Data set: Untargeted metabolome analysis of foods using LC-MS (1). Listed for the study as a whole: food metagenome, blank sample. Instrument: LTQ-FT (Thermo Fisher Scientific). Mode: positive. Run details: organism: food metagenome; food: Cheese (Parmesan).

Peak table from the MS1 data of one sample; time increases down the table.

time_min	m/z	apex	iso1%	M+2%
41.77	995.926	1.4e6	25	10
41.77	830.021	1.3e6	93	-
41.77	905.659	1.2e6	15	-
41.77	830.439	1.2e6	63	-
41.77	905.751	1.1e6	26	-
41.77	1244.408	1.0e6	121	-
41.77	766.637	7.7e5	35	-
41.77	711.662	7.6e5	-	-
41.77	711.805	7.5e5	36	-
41.77	905.297	6.8e5	-	-
41.77	996.327	6.1e5	-	-
41.77	766.175	6.0e5	-	-
41.77	905.932	5.8e5	42	-
41.77	1244.287	4.8e5	99	-
41.77	1422.184	4.7e5	33	-
41.77	1096.910	4.6e5	-	-
41.77	647.001	4.4e5	84	-
41.77	996.527	4.2e5	-	-
41.77	905.205	4.0e5	-	-
41.77	823.019	3.4e5	-	-
41.77	711.878	3.3e5	-	-
41.77	995.527	3.1e5	-	-
41.77	831.690	2.9e5	-	-
41.80	766.328	1.3e6	-	-
41.80	905.386	1.3e6	-	-
41.80	1106.254	7.0e5	183	-
41.80	995.726	6.7e5	123	-
41.80	996.426	5.8e5	35	-
41.80	1422.472	5.4e5	-	-
41.80	1422.611	5.2e5	-	-
41.80	887.195	3.9e5	-	-
41.80	711.520	3.8e5	50	-
41.80	897.565	3.6e5	-	-
41.80	1244.162	2.9e5	-	-
41.80	1244.036	2.8e5	-	-
41.80	711.448	2.8e5	-	-
41.80	897.384	2.7e5	-	-
41.82	1422.327	4.3e5	-	-
41.82	1092.547	4.3e5	65	-
41.82	759.555	3.6e5	-	-
41.82	1096.805	3.5e5	-	-
41.82	759.711	3.4e5	-	-
41.82	830.685	3.3e5	-	-
41.82	897.476	3.1e5	-	-
41.82	1107.144	2.6e5	-	-
41.82	766.792	2.6e5	-	-
41.85	822.852	4.9e5	-	-
41.85	1106.142	4.8e5	271	-
41.85	1229.659	4.2e5	99	-
41.85	1233.904	4.1e5	-	-
41.85	897.840	4.1e5	-	-
41.85	759.634	3.7e5	-	-
41.85	829.774	3.5e5	-	-
41.85	987.323	3.4e5	-	-
41.85	831.357	3.3e5	-	-
41.85	694.231	3.1e5	-	-
41.85	757.097	3.1e5	-	-
41.85	759.787	2.9e5	-	-
41.85	711.378	2.9e5	-	-
41.85	703.090	2.9e5	-	-
41.85	1097.136	2.9e5	-	-
41.87	1093.360	7.1e5	-	-
41.87	757.251	6.4e5	-	-
41.87	820.104	5.9e5	84	-
41.87	1229.785	5.7e5	-	-
41.87	1093.251	5.6e5	-	-
41.87	757.328	4.9e5	-	-
41.87	693.945	4.4e5	-	-
41.87	819.938	4.2e5	185	-
41.87	1093.141	3.9e5	127	-
41.87	1233.778	3.8e5	-	-
41.87	897.654	3.7e5	-	-
41.87	823.022	3.5e5	-	-
41.87	894.477	3.3e5	-	-
41.87	1093.586	3.1e5	-	-
41.87	1422.042	3.0e5	-	-
41.87	703.305	2.8e5	-	-
41.87	987.522	2.7e5	-	-
41.90	809.435	6.7e5	77	-
41.90	894.751	5.6e5	-	-
41.90	984.125	5.6e5	-	-
41.90	894.659	5.0e5	-	-
41.90	894.840	5.0e5	-	-
41.90	757.174	4.9e5	-	-
41.90	984.226	4.5e5	-	-
41.90	809.267	4.5e5	194	-
41.90	553.336	4.3e5	-	-
41.90	694.089	4.2e5	-	-
41.90	1229.532	3.7e5	203	-
41.90	483.288	3.7e5	-	-
41.90	820.021	3.6e5	179	-
41.90	693.802	3.2e5	-	-
41.90	757.020	3.0e5	-	-
41.90	1345.365	2.9e5	-	-
41.90	1230.288	2.9e5	-	-
41.93	820.188	6.9e5	-	-
41.93	894.932	4.9e5	-	-
41.93	984.026	4.1e5	-	-
41.93	983.926	4.0e5	-	-
41.93	875.555	3.9e5	-	-
